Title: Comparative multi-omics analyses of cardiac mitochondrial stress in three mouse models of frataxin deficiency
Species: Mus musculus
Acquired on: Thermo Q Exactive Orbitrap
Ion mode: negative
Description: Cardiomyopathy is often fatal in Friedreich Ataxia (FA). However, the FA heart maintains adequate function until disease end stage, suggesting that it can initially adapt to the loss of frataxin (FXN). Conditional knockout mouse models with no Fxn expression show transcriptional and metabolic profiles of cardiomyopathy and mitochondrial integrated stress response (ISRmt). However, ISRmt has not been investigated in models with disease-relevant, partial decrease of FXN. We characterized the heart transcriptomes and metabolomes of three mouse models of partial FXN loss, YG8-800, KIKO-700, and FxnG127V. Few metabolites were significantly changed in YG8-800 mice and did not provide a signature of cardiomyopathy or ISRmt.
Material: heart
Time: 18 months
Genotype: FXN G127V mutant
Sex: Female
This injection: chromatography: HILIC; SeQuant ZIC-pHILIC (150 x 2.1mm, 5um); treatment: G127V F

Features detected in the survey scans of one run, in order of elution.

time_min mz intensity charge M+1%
3.44 143.054 2.4e4 - -
3.44 96.987 1.5e4 - -
3.47 154.993 2.0e4 - -
3.47 151.021 1.5e4 - -
3.49 149.947 2.3e4 - -
3.51 205.035 6.2e4 - -
3.51 118.904 2.6e4 - -
3.51 125.900 2.1e4 - -
3.51 151.008 1.5e4 - -
3.51 162.982 1.5e4 - -
3.53 208.065 5.6e4 - -
3.53 209.990 2.8e4 - -
3.53 116.907 2.3e4 - -
3.53 128.031 2.3e4 - -
3.53 109.034 1.9e4 - -
3.53 293.176 1.6e4 - -
3.55 126.970 1.8e4 - -
3.55 198.041 1.5e4 - -
3.57 150.042 3.8e4 - -
3.57 128.040 2.3e4 - -
3.57 301.056 1.6e4 - -
3.57 157.014 1.5e4 - -
3.57 151.021 1.5e4 - -
3.57 186.077 1.4e4 - -
3.60 154.026 4.3e4 - -
3.60 198.077 1.6e4 - -
3.60 152.071 1.6e4 - -
3.62 304.078 1.5e5 - -
3.62 149.988 7.9e4 - -
3.62 109.001 4.1e4 - -
3.62 176.093 2.9e4 - -
3.62 183.041 1.7e4 - -
3.62 183.077 1.5e4 - -
3.64 135.056 1.5e4 - -
3.66 206.033 1.5e4 - -
3.68 209.949 2.1e4 - -
3.70 174.023 2.2e4 - -
3.70 287.088 2.0e4 - -
3.73 219.977 1.7e4 - -
3.75 138.028 1.7e4 - -
3.75 119.025 1.5e4 - -
3.75 202.014 1.4e4 - -
3.77 98.949 6.6e4 - -
3.77 100.946 3.7e4 - -
3.77 150.002 2.6e4 - -
3.77 128.031 2.0e4 - -
3.77 218.103 2.0e4 - -
3.79 269.249 1.6e4 - -
3.81 125.900 1.8e4 - -
3.81 132.038 1.7e4 - -
3.81 149.977 1.7e4 - -
3.81 125.044 1.5e4 - -
3.84 150.886 1.5e4 - -
3.86 188.986 1.6e5 1 8
3.86 126.039 1.4e4 - -
3.88 121.041 5.2e4 - -
3.90 211.072 6.1e4 - -
3.90 148.077 1.7e4 - -
3.92 94.925 4.4e4 - -
3.92 150.044 2.3e4 - -
3.95 121.944 8.1e4 - -
3.95 146.013 1.7e4 - -
3.97 92.928 5.6e4 - -
3.97 206.082 1.9e4 - -
3.97 149.977 1.7e4 - -
3.99 135.031 2.1e4 - -
3.99 197.057 1.9e4 - -
3.99 166.062 1.8e4 - -
3.99 156.965 1.6e4 - -
3.99 308.100 1.5e4 - -
4.01 170.082 5.2e4 - -
4.01 155.010 1.7e4 - -
4.01 203.046 1.6e4 - -
4.01 213.067 1.5e4 - -
4.03 177.048 2.2e4 - -
4.03 150.004 1.5e4 - -
4.03 107.956 1.5e4 - -
4.06 248.079 2.0e4 - -
4.06 202.014 1.5e4 - -
4.08 277.144 1.6e4 - -
4.08 362.218 1.5e4 - -
4.08 130.060 1.5e4 - -
4.10 138.031 5.0e4 - -
4.10 109.001 4.3e4 - -
4.10 177.032 3.3e4 - -
4.10 112.023 2.6e4 - -
4.10 119.976 1.7e4 - -
4.10 198.041 1.7e4 - -
4.10 151.008 1.7e4 - -
4.10 119.025 1.5e4 - -
4.10 96.987 1.5e4 - -
4.12 149.988 7.8e4 - -
4.14 213.044 3.1e4 - -
4.14 225.113 1.7e4 - -
4.14 177.905 1.7e4 - -
4.14 183.077 1.6e4 - -
4.14 187.072 1.5e4 - -
4.17 204.066 2.1e4 - -
4.17 187.061 2.0e4 - -
4.17 115.023 1.7e4 - -
4.19 112.055 2.1e4 - -
4.21 149.947 2.2e4 - -
4.21 150.044 2.1e4 - -
4.21 174.829 1.6e4 - -
4.23 179.071 1.8e4 - -
4.25 112.987 2.6e4 - -
4.30 250.108 1.8e4 - -
4.30 119.025 1.5e4 - -
4.32 157.087 1.2e5 - -
4.34 117.075 1.4e4 - -
4.36 264.109 1.9e4 - -
4.36 166.025 1.8e4 - -
4.38 165.055 1.4e5 1 11
4.38 174.077 7.7e4 - -
4.38 147.066 2.4e4 - -
4.38 210.054 1.8e4 - -
4.41 109.001 3.9e4 - -
4.41 128.031 1.8e4 - -
4.41 222.937 1.5e4 - -
4.43 121.041 4.0e4 - -
4.45 125.900 1.9e4 - -
4.47 149.988 7.1e4 - -
4.47 220.082 3.4e4 - -
4.49 112.988 2.7e4 - -
4.52 108.020 1.5e4 - -
4.54 160.040 6.8e4 - -
4.56 125.900 2.6e4 - -
4.56 157.033 1.8e4 - -
4.56 147.946 1.8e4 - -
4.56 199.072 1.5e4 - -
4.58 122.072 4.4e4 - -
4.58 199.061 1.7e4 - -
4.58 253.093 1.5e4 - -
4.63 183.066 2.3e4 - -
4.63 261.134 1.8e4 - -
4.65 265.041 1.3e5 1 8
4.65 140.071 2.0e4 - -
4.65 116.043 1.6e4 - -
4.67 290.063 1.7e5 - -
4.67 195.933 1.7e4 - -
4.69 121.041 3.1e4 - -
4.69 149.977 1.6e4 - -
4.69 273.073 1.5e4 - -
4.71 210.044 3.8e4 - -
4.71 193.022 1.9e4 - -
4.74 138.039 1.5e4 - -
4.76 284.089 2.3e4 - -
4.76 112.017 2.0e4 - -
4.76 154.037 1.5e4 - -
4.78 198.054 8.5e4 - -
4.78 222.098 7.0e4 - -
4.78 200.051 2.9e4 - -
4.78 256.996 1.5e4 - -
4.80 203.092 1.7e4 - -
4.80 132.868 1.5e4 - -
4.82 168.836 4.9e4 - -
4.82 159.085 2.9e4 - -
4.89 172.830 4.0e4 - -
4.89 125.900 2.5e4 - -
4.91 177.048 2.0e4 - -
4.91 112.055 1.9e4 - -
4.91 192.103 1.9e4 - -
4.91 169.834 1.8e4 - -
4.91 119.039 1.7e4 - -
4.91 349.022 1.7e4 - -
4.91 159.041 1.5e4 - -
4.93 264.044 8.6e4 - -
4.93 246.078 2.1e4 - -
4.93 138.039 1.7e4 - -
4.97 238.087 5.0e4 - -
4.97 109.001 3.8e4 - -
4.97 206.075 2.3e4 - -
4.97 167.837 1.7e4 - -
4.97 166.993 1.6e4 - -
4.97 144.992 1.5e4 - -
4.97 151.008 1.5e4 - -
5.00 170.833 7.6e4 - -
5.02 413.178 4.3e4 - -
5.02 435.160 3.5e4 - -
5.02 269.081 2.0e4 - -
5.02 207.085 1.8e4 - -
5.02 83.014 1.5e4 - -
5.02 125.044 1.5e4 - -
5.04 291.063 9.9e4 - -
5.04 288.089 7.0e4 - -
5.04 266.041 3.2e4 - -
5.04 364.075 2.5e4 - -
5.04 128.018 1.7e4 - -
5.06 154.025 3.8e4 - -
5.06 206.077 2.2e4 - -
5.06 121.031 2.0e4 - -
5.06 149.947 1.6e4 - -
5.08 149.989 6.5e4 - -
5.08 121.041 3.8e4 - -
5.08 218.122 1.8e4 - -
5.08 191.010 1.5e4 - -
5.10 159.102 1.1e5 - -
5.10 228.046 1.9e4 - -
5.10 96.987 1.6e4 - -
5.12 125.900 1.8e4 - -
